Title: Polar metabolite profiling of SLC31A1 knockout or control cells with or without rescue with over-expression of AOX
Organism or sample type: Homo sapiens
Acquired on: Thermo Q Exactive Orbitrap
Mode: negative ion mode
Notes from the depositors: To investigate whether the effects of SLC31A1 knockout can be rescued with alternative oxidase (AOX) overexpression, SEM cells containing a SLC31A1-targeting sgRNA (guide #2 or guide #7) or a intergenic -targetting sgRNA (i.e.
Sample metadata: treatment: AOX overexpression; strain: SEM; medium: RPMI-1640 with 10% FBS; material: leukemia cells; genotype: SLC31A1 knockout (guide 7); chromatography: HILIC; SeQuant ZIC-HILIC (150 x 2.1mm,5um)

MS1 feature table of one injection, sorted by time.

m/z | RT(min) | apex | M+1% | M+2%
147.067 | 2.52 | 9.6e4 | - | -
222.015 | 2.52 | 9.0e4 | - | -
185.082 | 2.52 | 8.5e4 | - | -
320.072 | 2.52 | 8.4e4 | - | -
260.050 | 2.52 | 8.2e4 | - | -
148.060 | 2.52 | 7.8e4 | - | -
310.003 | 2.54 | 2.1e5 | - | -
163.052 | 2.54 | 7.7e5 | 11 | -
483.024 | 2.54 | 2.4e5 | - | -
219.078 | 2.54 | 1.5e5 | - | -
477.037 | 2.54 | 1.4e5 | - | -
442.933 | 2.54 | 1.1e5 | - | -
112.040 | 2.54 | 9.6e4 | - | -
419.004 | 2.54 | 9.3e4 | 14 | -
348.979 | 2.54 | 8.9e4 | - | -
408.005 | 2.54 | 8.5e4 | - | -
153.023 | 2.54 | 8.4e4 | - | -
226.036 | 2.54 | 8.4e4 | - | -
132.987 | 2.54 | 8.0e4 | - | -
137.998 | 2.54 | 7.9e4 | - | -
345.067 | 2.54 | 7.8e4 | - | -
193.062 | 2.57 | 7.2e5 | - | -
588.052 | 2.57 | 1.3e5 | 27 | 10
114.020 | 2.57 | 8.3e4 | - | -
407.002 | 2.59 | 2.7e5 | - | -
247.073 | 2.59 | 2.1e5 | - | -
192.013 | 2.59 | 2.0e5 | - | -
115.040 | 2.59 | 2.0e5 | - | -
149.042 | 2.59 | 1.7e5 | - | -
522.083 | 2.59 | 1.3e5 | - | -
547.078 | 2.59 | 1.3e5 | - | -
120.995 | 2.59 | 1.2e5 | - | -
191.047 | 2.59 | 1.2e5 | - | -
165.031 | 2.59 | 1.0e5 | - | -
290.061 | 2.59 | 9.9e4 | 14 | -
96.009 | 2.59 | 9.4e4 | - | -
121.998 | 2.59 | 9.4e4 | - | -
86.025 | 2.59 | 8.0e4 | - | -
468.954 | 2.61 | 2.7e5 | 19 | 13
147.057 | 2.62 | 7.3e5 | - | -
178.984 | 2.62 | 4.1e5 | - | -
339.084 | 2.62 | 9.0e4 | - | -
448.966 | 2.64 | 1.0e6 | - | -
180.996 | 2.64 | 2.3e5 | - | -
123.010 | 2.64 | 1.7e5 | - | -
137.061 | 2.64 | 1.4e5 | - | -
135.014 | 2.64 | 1.3e5 | - | -
366.058 | 2.64 | 1.2e5 | 33 | -
150.039 | 2.64 | 1.0e5 | - | -
119.025 | 2.64 | 9.8e4 | - | -
277.083 | 2.64 | 8.4e4 | - | -
127.077 | 2.64 | 7.9e4 | - | -
149.000 | 2.67 | 3.5e5 | - | -
179.056 | 2.67 | 2.7e5 | - | -
146.025 | 2.67 | 1.3e5 | - | -
209.003 | 2.67 | 9.8e4 | - | -
167.083 | 2.67 | 9.3e4 | - | -
101.061 | 2.69 | 5.0e5 | - | -
113.024 | 2.69 | 4.8e5 | - | -
144.030 | 2.69 | 2.8e5 | - | -
224.987 | 2.69 | 1.4e5 | - | -
102.002 | 2.69 | 1.2e5 | - | -
112.987 | 2.69 | 9.7e4 | - | -
244.985 | 2.69 | 8.0e4 | - | -
122.995 | 2.72 | 6.3e5 | - | -
190.055 | 2.72 | 3.3e5 | - | -
223.980 | 2.72 | 1.2e5 | - | -
240.052 | 2.72 | 1.1e5 | - | -
106.996 | 2.72 | 1.0e5 | - | -
210.023 | 2.72 | 1.0e5 | - | -
178.051 | 2.72 | 7.7e4 | - | -
399.058 | 2.74 | 8.7e4 | - | -
415.008 | 2.74 | 7.9e4 | - | -
577.090 | 2.74 | 7.9e4 | - | -
548.061 | 2.74 | 7.9e4 | 33 | -
121.030 | 2.74 | 1.2e6 | 8 | -
339.030 | 2.74 | 7.8e5 | 12 | -
87.009 | 2.74 | 7.4e5 | - | -
366.971 | 2.74 | 6.0e5 | - | -
490.882 | 2.74 | 5.5e5 | 18 | -
253.047 | 2.74 | 4.4e5 | - | -
397.948 | 2.74 | 4.3e5 | - | -
533.992 | 2.74 | 3.6e5 | 30 | 16
181.062 | 2.74 | 3.1e5 | - | -
353.050 | 2.74 | 2.5e5 | - | -
563.021 | 2.74 | 2.4e5 | - | -
123.010 | 2.74 | 1.8e5 | - | -
287.998 | 2.74 | 1.3e5 | - | -
89.027 | 2.74 | 1.1e5 | - | -
137.072 | 2.74 | 1.1e5 | - | -
72.009 | 2.74 | 1.0e5 | - | -
392.056 | 2.74 | 1.0e5 | - | -
552.093 | 2.74 | 1.0e5 | - | -
199.991 | 2.74 | 9.1e4 | - | -
449.012 | 2.74 | 8.9e4 | 12 | -
72.046 | 2.74 | 7.7e4 | - | -
354.030 | 2.74 | 7.6e4 | - | -
322.908 | 2.74 | 7.5e4 | - | -
178.985 | 2.77 | 4.3e5 | - | -
179.046 | 2.77 | 4.0e5 | - | -
